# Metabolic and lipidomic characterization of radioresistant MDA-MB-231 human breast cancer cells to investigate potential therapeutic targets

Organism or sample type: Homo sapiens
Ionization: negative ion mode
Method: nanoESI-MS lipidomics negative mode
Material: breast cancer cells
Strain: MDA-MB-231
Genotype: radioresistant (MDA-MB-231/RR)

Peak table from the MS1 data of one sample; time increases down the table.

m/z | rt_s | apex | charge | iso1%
778.5 | 10 | 2.3e3 | - | -
745.5 | 10 | 2.3e3 | - | -
846.3 | 10 | 2.2e3 | - | -
1093.3 | 10 | 2.1e3 | - | -
1086.5 | 10 | 2.0e3 | - | -
1090.5 | 10 | 2.0e3 | 1 | 104
1089.7 | 10 | 1.9e3 | 1 | 93
1073.2 | 10 | 1.7e3 | - | -
871.3 | 10 | 1.4e3 | - | -
1054.0 | 10 | 1.3e3 | - | -
630.1 | 10 | 3.8e3 | - | -
693.5 | 10 | 2.6e3 | - | -
1037.2 | 10 | 2.3e3 | - | -
693.7 | 10 | 2.2e3 | - | -
1036.7 | 10 | 2.0e3 | 1 | 98
836.9 | 10 | 2.0e3 | - | -
1109.9 | 10 | 1.6e3 | - | -
510.2 | 10 | 2.4e3 | - | -
1090.2 | 10 | 2.3e3 | - | -
633.5 | 10 | 2.1e3 | - | -
1056.7 | 10 | 1.9e3 | - | -
658.3 | 10 | 1.9e3 | - | -
572.9 | 10 | 1.6e3 | - | -
1073.6 | 10 | 1.5e3 | - | -
580.4 | 10 | 3.2e3 | - | -
1087.4 | 10 | 3.0e3 | - | -
636.0 | 10 | 2.1e3 | - | -
1093.8 | 10 | 2.1e3 | - | -
637.6 | 10 | 2.0e3 | - | -
1040.1 | 10 | 2.0e3 | - | -
700.5 | 10 | 1.7e3 | - | -
605.1 | 10 | 2.4e3 | - | -
655.4 | 10 | 1.9e3 | - | -
1033.4 | 10 | 1.6e3 | - | -
774.4 | 10 | 3.7e3 | - | -
1065.9 | 10 | 3.3e3 | - | -
1063.7 | 10 | 3.3e3 | - | -
862.6 | 10 | 2.1e3 | - | -
623.2 | 10 | 2.1e3 | - | -
866.4 | 10 | 2.1e3 | - | -
732.3 | 10 | 2.0e3 | - | -
658.9 | 10 | 1.9e3 | - | -
859.4 | 10 | 1.6e3 | - | -
581.7 | 11 | 3.3e3 | - | -
1060.5 | 11 | 2.6e3 | - | -
1042.4 | 11 | 2.5e3 | - | -
1055.3 | 11 | 2.5e3 | - | -
1038.7 | 11 | 2.4e3 | - | -
625.3 | 11 | 2.2e3 | - | -
716.7 | 11 | 2.1e3 | - | -
1058.9 | 11 | 2.1e3 | - | -
751.5 | 11 | 2.1e3 | - | -
636.2 | 11 | 2.0e3 | - | -
812.1 | 11 | 1.9e3 | - | -
532.7 | 11 | 1.5e3 | - | -
631.2 | 11 | 3.6e3 | - | -
819.7 | 11 | 3.5e3 | - | -
549.0 | 11 | 3.0e3 | - | -
864.6 | 11 | 2.9e3 | - | -
814.4 | 11 | 2.8e3 | - | -
645.1 | 11 | 2.3e3 | - | -
622.2 | 11 | 2.3e3 | - | -
655.1 | 11 | 2.0e3 | - | -
1013.3 | 11 | 2.0e3 | - | -
1089.4 | 11 | 1.9e3 | - | -
629.6 | 11 | 1.8e3 | - | -
1097.2 | 11 | 1.8e3 | - | -
767.3 | 11 | 1.5e3 | - | -
1026.0 | 11 | 1.3e3 | - | -
784.4 | 11 | 3.6e3 | - | -
540.1 | 11 | 3.2e3 | - | -
1059.9 | 11 | 2.5e3 | - | -
510.0 | 11 | 2.3e3 | - | -
599.1 | 11 | 2.2e3 | - | -
772.6 | 11 | 2.1e3 | - | -
1083.7 | 11 | 2.1e3 | 1 | 70
404.2 | 11 | 1.9e3 | - | -
1036.2 | 11 | 1.7e3 | - | -
1088.7 | 11 | 1.7e3 | - | -
657.1 | 11 | 1.7e3 | - | -
812.7 | 11 | 1.7e3 | - | -
1074.2 | 11 | 1.6e3 | - | -
1034.1 | 11 | 1.6e3 | - | -
805.8 | 11 | 3.7e3 | - | -
775.7 | 11 | 3.5e3 | - | -
812.4 | 11 | 2.7e3 | - | -
1077.9 | 11 | 2.1e3 | - | -
1085.1 | 11 | 2.0e3 | - | -
654.1 | 11 | 1.9e3 | - | -
843.3 | 11 | 1.9e3 | - | -
1053.0 | 11 | 1.6e3 | - | -
653.4 | 11 | 1.4e3 | - | -
662.9 | 11 | 1.2e3 | - | -
1040.3 | 11 | 3.5e3 | - | -
1065.0 | 11 | 3.3e3 | - | -
888.6 | 11 | 2.7e3 | - | -
1043.6 | 11 | 2.1e3 | - | -
1010.7 | 11 | 1.7e3 | - | -
830.3 | 11 | 1.7e3 | - | -
905.5 | 11 | 1.6e3 | - | -
